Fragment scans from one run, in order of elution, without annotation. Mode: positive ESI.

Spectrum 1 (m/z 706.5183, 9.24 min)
MAJOR | 246.145, 318.132, 594.403, 706.513
MODERATE | 127.036, 137.132, 217.122, 218.117, 218.156, 280.152, 281.059, 290.138, 306.128, 308.148, 316.115, 324.158, 327.073, 334.120, 336.139, 397.254, 404.172, 423.118, 453.218, 454.213, 464.264, 550.419, 579.360, 595.388

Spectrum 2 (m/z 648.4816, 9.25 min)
MAJOR | 190.121, 286.142, 304.152, 378.225
MODERATE | 226.120, 245.118, 276.158, 287.148, 322.165, 332.222, 350.156, 360.212, 379.225, 406.224, 434.272, 462.290, 648.481
MINOR | 177.081, 188.105, 191.106, 199.110, 217.122, 227.108, 235.129, 240.139, 332.154, 434.297, 490.345

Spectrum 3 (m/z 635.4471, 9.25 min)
MAJOR | 633.433, 635.446
MODERATE | 521.310, 523.332
MINOR | 167.998, 182.045, 197.079, 261.051, 409.188, 501.268, 522.312, 524.331

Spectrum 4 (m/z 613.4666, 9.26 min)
MAJOR | 195.061, 197.076, 221.040, 239.050, 241.066
MODERATE | 109.061, 126.030, 141.051, 149.055, 151.032, 151.073, 167.066, 169.030, 169.049, 177.083, 179.030, 193.114, 211.058, 213.065, 222.043, 223.062, 239.138, 242.070, 295.116, 326.131, 327.184, 394.896, 611.401

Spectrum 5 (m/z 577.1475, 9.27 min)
MAJOR | 187.110, 410.158
MODERATE | 243.172, 261.127, 354.097, 411.162, 577.145
MINOR | 159.114, 173.130, 188.112, 201.161, 215.176, 229.158, 244.176, 355.101, 382.166, 412.154, 466.317

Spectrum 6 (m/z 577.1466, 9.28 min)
MAJOR | 187.110, 410.159
MODERATE | 215.178, 243.174, 354.098, 411.163, 577.146
MINOR | 159.115, 165.977, 173.131, 188.115, 201.164, 261.133, 339.335, 382.167, 412.160

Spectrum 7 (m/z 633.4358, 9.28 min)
MAJOR | 633.434
MODERATE | 521.307, 522.305
MINOR | 113.131, 135.104, 161.129, 167.995, 177.159, 185.131, 187.147, 198.157, 207.120, 235.077, 237.100, 251.052, 277.205, 333.199, 337.101, 350.118, 361.054, 390.368, 409.181, 465.244, 481.915, 521.352, 521.515, 523.326, 583.418

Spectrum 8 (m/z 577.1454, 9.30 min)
MAJOR | 187.111, 410.157
MODERATE | 159.076, 159.116, 165.978, 188.117, 215.174, 243.172, 261.125, 322.307, 323.313, 339.331, 340.337, 354.101, 382.177, 411.160
MINOR | 103.129, 173.075, 173.135, 216.186, 229.154, 230.161, 244.176, 252.122, 349.774, 367.369, 391.211, 575.545

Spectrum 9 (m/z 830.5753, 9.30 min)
MAJOR | 830.570
MODERATE | 288.154, 334.158, 828.560
MINOR | 105.081, 124.089, 125.082, 140.073, 230.080, 251.137, 304.148, 311.198, 321.096, 324.159, 332.152, 335.162, 339.051, 343.203, 437.180, 521.048, 576.472, 658.412, 659.433, 663.467, 719.456, 770.537, 771.559, 828.145

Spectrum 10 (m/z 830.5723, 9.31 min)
MAJOR | 830.578
MODERATE | 828.567
MINOR | 125.070, 147.049, 149.043, 255.070, 261.172, 293.104, 306.169, 306.196, 321.097, 323.241, 332.145, 334.164, 339.107, 382.262, 387.237, 415.216, 473.260, 658.424, 659.445, 716.452, 718.460, 719.486, 770.555, 771.568, 827.604, 828.151

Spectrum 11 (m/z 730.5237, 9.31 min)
MAJOR | 730.528
MODERATE | 239.090, 294.132, 477.322, 727.480, 728.517
MINOR | 119.086, 175.110, 189.143, 193.077, 194.998, 205.189, 213.109, 223.092, 237.075, 251.111, 261.189, 273.125, 293.151, 309.150, 340.217, 391.297, 417.315, 505.267, 519.341, 534.975, 555.417, 592.510

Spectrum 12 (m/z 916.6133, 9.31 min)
MAJOR | 916.608
MODERATE | 856.591
MINOR | 197.071, 238.153, 261.905, 286.137, 288.190, 315.149, 337.159, 342.169, 355.137, 396.201, 399.219, 441.289, 450.104, 453.318, 473.202, 527.290, 553.293, 558.372, 575.438, 717.257, 727.224, 843.541, 857.596, 860.619, 914.531, 914.597

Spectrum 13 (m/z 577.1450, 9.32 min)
MAJOR | 339.327, 410.157
MODERATE | 103.120, 165.973, 187.110, 189.123, 193.156, 204.098, 243.169, 245.130, 251.047, 266.785, 294.315, 306.168, 311.306, 312.321, 322.337, 332.141, 340.336, 355.100, 367.364, 377.183, 411.160, 517.329, 574.427, 574.471, 575.543, 577.150

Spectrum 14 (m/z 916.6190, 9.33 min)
MAJOR | 916.626
MODERATE | 189.083, 360.183, 379.196, 413.269, 673.932, 856.617, 858.598
MINOR | 217.132, 248.162, 288.166, 296.171, 303.117, 314.185, 332.187, 376.170, 422.208, 486.360, 545.355, 647.424, 744.480, 745.482, 745.552, 747.489, 749.262, 855.599, 913.658, 914.616

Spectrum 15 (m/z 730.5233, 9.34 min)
MAJOR | 294.136, 730.531
MODERATE | 239.094, 391.279, 392.286, 477.329, 478.335, 560.287, 727.490, 728.521
MINOR | 111.096, 123.118, 174.136, 237.070, 240.100, 244.140, 246.120, 251.142, 257.103, 295.141, 297.090, 305.195, 329.329, 400.082, 417.297, 446.254, 501.312, 616.385

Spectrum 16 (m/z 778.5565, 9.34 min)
MAJOR | 593.374, 719.516, 720.524
MODERATE | 106.074, 299.058, 308.155, 327.081, 436.289, 453.217, 467.227, 579.351, 581.383, 594.385, 717.510, 719.427, 721.526, 722.527, 741.491
MINOR | 341.022, 355.089, 356.010, 377.184, 411.075, 454.193, 454.216, 589.347, 774.563, 775.519

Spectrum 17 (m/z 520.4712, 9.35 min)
MAJOR | 224.238
MODERATE | 225.240, 270.245, 284.258
MINOR | 123.114, 238.256, 271.245

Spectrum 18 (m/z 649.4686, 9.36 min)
MAJOR | 649.460
MODERATE | 213.073, 537.337, 647.450
MINOR | 110.058, 151.035, 167.060, 190.128, 193.055, 195.063, 207.132, 215.044, 217.124, 263.131, 286.140, 304.147, 322.175, 350.152, 378.216, 406.221, 425.211, 477.312, 490.347, 535.320, 536.320, 538.337, 539.357, 589.433

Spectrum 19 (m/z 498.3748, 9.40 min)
MAJOR | 137.040, 207.120
MODERATE | 135.024, 163.054, 208.122, 211.063, 295.177, 310.331
MINOR | 106.039, 121.012, 169.009, 171.009, 219.964, 239.083, 241.112, 258.074, 270.047, 307.799, 320.805, 332.353, 439.854, 458.395, 469.323, 477.245, 495.483

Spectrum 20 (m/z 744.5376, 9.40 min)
MAJOR | 744.541
MODERATE | 195.002, 290.134, 308.141, 572.390, 684.512, 741.500, 742.502
MINOR | 233.087, 251.092, 291.133, 305.170, 316.165, 323.226, 334.175, 348.152, 390.216, 460.282, 520.280, 630.407, 632.421, 633.409, 666.525, 682.505, 685.533, 686.514, 688.498, 701.409

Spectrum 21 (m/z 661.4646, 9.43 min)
MAJOR | 661.464
MODERATE | 147.116, 167.990, 191.140, 216.135, 234.142, 235.147, 262.139, 290.143, 297.213, 308.146, 309.156, 437.215, 478.321, 503.388, 507.318, 549.326, 601.449
MINOR | 145.060, 198.121, 213.014, 241.168, 249.180, 259.158, 266.058, 507.353, 531.404, 532.382

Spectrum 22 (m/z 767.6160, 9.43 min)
MAJOR | 308.145
MODERATE | 101.092, 132.099, 175.080, 204.117, 253.194, 263.124, 279.035, 291.142, 292.017, 306.122, 308.109, 309.151, 326.161, 331.199, 372.166, 398.159, 440.254, 579.356, 593.387, 705.489, 705.943, 719.533, 720.514, 721.519, 727.481, 765.544, 765.747

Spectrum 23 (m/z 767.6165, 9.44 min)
MAJOR | 308.150, 719.519
MODERATE | 157.118, 177.090, 197.072, 210.185, 248.124, 262.147, 275.096, 288.113, 290.113, 306.141, 309.154, 322.203, 326.184, 330.170, 355.139, 450.257, 454.222, 487.329, 579.371, 580.370, 594.384, 705.501, 705.573, 706.488, 765.513, 765.630

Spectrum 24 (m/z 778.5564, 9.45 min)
MAJOR | 719.509, 720.518
MODERATE | 453.216, 579.346, 579.383, 580.360, 593.367, 594.369, 776.508
MINOR | 126.125, 177.992, 214.150, 255.212, 280.155, 288.122, 308.142, 327.060, 328.080, 356.676, 408.268, 428.265, 454.486, 504.303, 552.426, 720.394, 721.513, 741.492, 775.473

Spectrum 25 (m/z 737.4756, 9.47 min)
MAJOR | 737.479
MINOR | 174.127, 177.073, 205.132, 214.116, 224.092, 234.151, 242.141, 244.139, 251.141, 262.139, 280.153, 298.148, 306.126, 307.121, 308.147, 322.718, 326.165, 327.237, 393.210, 467.236, 575.437, 576.427, 576.445, 626.382, 719.505, 735.453, 735.497

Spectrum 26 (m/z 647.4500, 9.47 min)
MAJOR | 647.446
MODERATE | 211.054, 322.169, 475.297, 535.313, 587.436, 588.415
MINOR | 147.046, 167.992, 177.116, 181.153, 192.926, 202.123, 205.114, 207.140, 213.071, 217.047, 235.100, 240.061, 244.082, 286.259, 291.169, 308.124, 378.235, 537.335, 588.460, 589.438, 592.297

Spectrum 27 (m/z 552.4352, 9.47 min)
MAJOR | 552.435
MODERATE | 224.235, 270.239, 550.623
MINOR | 137.130, 161.134, 170.120, 175.164, 233.145, 245.139, 251.090, 270.180, 281.235, 297.259, 310.306, 311.322, 328.287, 363.794, 388.199, 443.449, 487.321, 490.912, 502.481, 508.385, 532.298, 547.040, 550.470, 550.518

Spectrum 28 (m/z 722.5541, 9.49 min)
MAJOR | 262.141, 308.146
MODERATE | 161.057, 216.139, 234.144, 235.150, 244.138, 246.112, 246.144, 248.128, 251.087, 263.147, 266.133, 280.152, 290.135, 291.138, 306.129, 309.153, 326.157, 327.077, 453.221, 467.232, 552.431, 553.434, 593.369, 719.512
MINOR | 580.377, 720.515

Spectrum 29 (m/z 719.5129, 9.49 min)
MAJOR | 173.130, 308.148, 593.368, 719.514
MODERATE | 174.132, 216.137, 234.151, 244.119, 248.124, 262.144, 270.115, 273.195, 280.152, 288.127, 290.130, 317.191, 327.080, 327.224, 328.079, 345.177, 453.212, 454.227, 467.251, 552.427, 553.434, 579.351, 580.362, 594.385

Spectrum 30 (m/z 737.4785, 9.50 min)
MAJOR | 737.470
MODERATE | 290.140, 308.151, 575.432
MINOR | 140.089, 147.063, 173.118, 173.132, 177.162, 189.149, 213.156, 234.150, 244.130, 262.143, 280.157, 288.117, 299.193, 309.108, 309.159, 391.240, 391.303, 453.229, 454.225, 549.681, 576.411, 576.444, 719.481, 735.444

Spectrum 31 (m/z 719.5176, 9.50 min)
MAJOR | 308.147, 719.507
MODERATE | 173.132, 218.146, 234.148, 244.127, 262.139, 264.123, 274.181, 280.145, 288.118, 290.135, 309.155, 317.186, 327.079, 327.235, 345.177, 346.178, 453.216, 467.232, 468.237, 579.349, 580.359, 593.371, 594.377
MINOR | 174.136, 190.162, 328.071

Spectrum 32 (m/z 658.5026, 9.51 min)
MAJOR | 658.499
MODERATE | 544.359, 546.376, 656.485
MINOR | 320.108, 432.230, 433.233, 434.246, 435.252, 545.361, 547.379

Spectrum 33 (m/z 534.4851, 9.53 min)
MAJOR | 224.237, 295.208
MODERATE | 137.037, 225.238, 270.239, 363.781
MINOR | 149.139, 167.086, 169.072, 169.993, 225.158, 252.270, 253.259, 260.151, 270.310, 271.239, 276.098, 282.277, 296.207, 307.795, 318.783, 354.820, 364.789, 369.279, 381.276, 406.789, 451.783, 493.367

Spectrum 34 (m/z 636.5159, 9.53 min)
MAJOR | 264.122
MODERATE | 150.088, 163.113, 190.119, 192.138, 218.115, 220.096, 236.127, 262.106, 265.124
MINOR | 107.047, 137.091, 191.123, 192.115, 193.139, 216.097, 220.127, 246.111, 263.116, 280.120, 282.127

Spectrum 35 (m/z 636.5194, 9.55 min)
MAJOR | 264.119
MODERATE | 150.089, 163.110, 190.120, 192.137, 218.116, 220.094, 236.125, 265.125
MINOR | 121.066, 165.129, 168.100, 234.107, 262.105, 282.131, 327.079, 453.218, 579.357

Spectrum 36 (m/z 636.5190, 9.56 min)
MAJOR | 264.122
MODERATE | 150.088, 163.111, 190.121, 192.138, 218.116, 236.128, 265.126
MINOR | 165.126, 191.124, 193.137, 210.116, 220.128, 246.108, 282.133, 310.313, 327.078, 453.214, 579.368

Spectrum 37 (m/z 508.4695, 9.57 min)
MAJOR | 224.236
MODERATE | 123.118, 138.133, 169.989, 225.241, 238.247, 270.246, 368.093
MINOR | 124.119, 167.938, 167.990, 216.183, 236.084, 256.264, 257.225, 271.251, 284.256, 289.033, 298.302, 299.243, 349.130, 349.190, 355.084, 358.276, 373.079, 395.057, 395.383

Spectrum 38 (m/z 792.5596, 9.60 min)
MAJOR | 792.563
MODERATE | 138.054, 144.064, 168.060, 186.072, 204.085, 536.316
MINOR | 126.057, 151.114, 163.113, 210.081, 213.116, 220.145, 226.066, 262.103, 289.237, 305.223, 460.765, 487.316, 510.319, 518.352, 536.247, 537.311, 538.337, 539.298, 539.343, 732.571, 790.498

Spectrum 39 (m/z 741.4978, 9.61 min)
MAJOR | 575.427, 739.486, 741.498
MODERATE | 576.431, 739.550
MINOR | 190.078, 190.169, 194.121, 195.001, 203.167, 207.132, 222.158, 224.090, 225.216, 230.166, 260.126, 286.099, 302.203, 306.132, 307.163, 341.029, 463.308, 569.441, 577.304, 641.577, 669.571, 680.527, 738.477

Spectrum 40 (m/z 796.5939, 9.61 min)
MAJOR | 138.053, 168.064, 186.074, 204.085
MODERATE | 126.054, 144.063, 793.551
MINOR | 127.055, 139.058, 169.067, 187.076, 205.091, 538.326, 792.553, 794.561

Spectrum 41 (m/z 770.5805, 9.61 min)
MAJOR | 138.055, 168.062, 204.086
MODERATE | 126.052, 139.057, 144.064, 186.075, 205.089
MINOR | 98.024, 169.069, 187.088, 228.084, 330.139, 421.259, 638.582

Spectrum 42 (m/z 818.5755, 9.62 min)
MAJOR | 818.583
MODERATE | 536.321
MINOR | 101.069, 126.052, 138.058, 168.062, 226.068, 277.162, 288.134, 299.061, 305.154, 323.161, 417.279, 438.286, 477.297, 482.278, 496.148, 505.416, 530.384, 537.334, 547.413, 564.350, 565.350, 594.398, 706.526, 707.523, 761.613, 814.574

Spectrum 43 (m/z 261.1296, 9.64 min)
MAJOR | 261.128
MODERATE | 178.125, 204.050, 233.868
MINOR | 115.961, 238.875, 241.897, 251.903

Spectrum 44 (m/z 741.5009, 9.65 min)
MAJOR | 741.496
MODERATE | 575.428, 739.488, 739.554
MINOR | 175.143, 193.079, 207.134, 218.093, 221.081, 222.163, 223.054, 235.136, 245.087, 249.120, 263.123, 264.185, 275.128, 277.076, 289.223, 318.143, 346.174, 383.963, 399.003, 576.422, 577.412, 631.373, 724.574, 725.500

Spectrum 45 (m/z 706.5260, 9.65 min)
MAJOR | 177.085
MODERATE | 193.119, 265.175, 337.233, 338.239, 706.526
MINOR | 178.088, 205.124, 241.016, 246.112, 250.146, 281.205, 331.206, 353.268, 409.296, 425.319, 436.273, 438.278, 457.996, 521.386, 550.407, 594.417, 596.401, 605.460, 704.972

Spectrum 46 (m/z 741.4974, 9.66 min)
MAJOR | 741.505
MODERATE | 249.082, 295.085, 739.514
MINOR | 123.119, 136.087, 201.047, 202.078, 203.129, 221.083, 223.162, 235.130, 242.096, 250.084, 277.141, 288.117, 299.060, 329.140, 383.931, 396.245, 541.430, 551.316, 573.098, 573.386, 575.338, 575.428, 633.394, 738.494

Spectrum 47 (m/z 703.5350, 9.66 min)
MAJOR | 177.086, 265.173, 337.235
MODERATE | 178.087, 193.118, 425.320
MINOR | 111.056, 149.150, 152.064, 225.120, 231.112, 249.146, 266.198, 267.191, 313.258, 316.140, 338.241, 353.264, 407.214, 409.293, 426.321, 484.193, 493.327, 497.370, 550.413, 563.494, 606.483, 643.014

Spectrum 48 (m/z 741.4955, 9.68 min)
MAJOR | 741.498
MODERATE | 739.489
MINOR | 122.047, 154.087, 171.019, 171.066, 195.002, 203.062, 249.074, 263.077, 265.143, 267.139, 277.063, 279.139, 295.055, 295.085, 305.136, 441.186, 450.075, 575.382, 576.429, 622.015, 648.747, 671.544, 699.468, 702.370, 737.498, 739.416

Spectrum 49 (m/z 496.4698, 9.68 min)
MAJOR | 212.234, 226.248
MODERATE | 124.123, 228.266, 272.256, 289.793, 318.792, 325.820, 363.784
MINOR | 121.011, 131.085, 151.114, 190.870, 208.881, 213.227, 226.892, 227.248, 229.807, 258.008, 258.239, 270.301, 273.239, 273.802, 278.789, 285.310, 327.069, 409.793, 496.473

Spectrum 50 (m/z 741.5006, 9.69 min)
MAJOR | 739.493, 741.498
MINOR | 249.071, 257.086, 267.086, 395.292, 738.959

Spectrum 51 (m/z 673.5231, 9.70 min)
MAJOR | 177.086, 337.232
MODERATE | 193.117, 338.235, 373.279, 671.529
MINOR | 112.111, 178.085, 194.119, 195.128, 265.175, 266.184, 374.284, 392.293, 425.318, 497.365, 558.377, 670.514

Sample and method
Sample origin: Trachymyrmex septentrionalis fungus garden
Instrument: maXis
Sample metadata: material: fungus garden; method: reverse phase C18, ESI positive, maXis Q-TOF; latitude and longitude as deposited: 34.92 N, 79.35 W; extract: dichloromethane-methanol 2:1
Project: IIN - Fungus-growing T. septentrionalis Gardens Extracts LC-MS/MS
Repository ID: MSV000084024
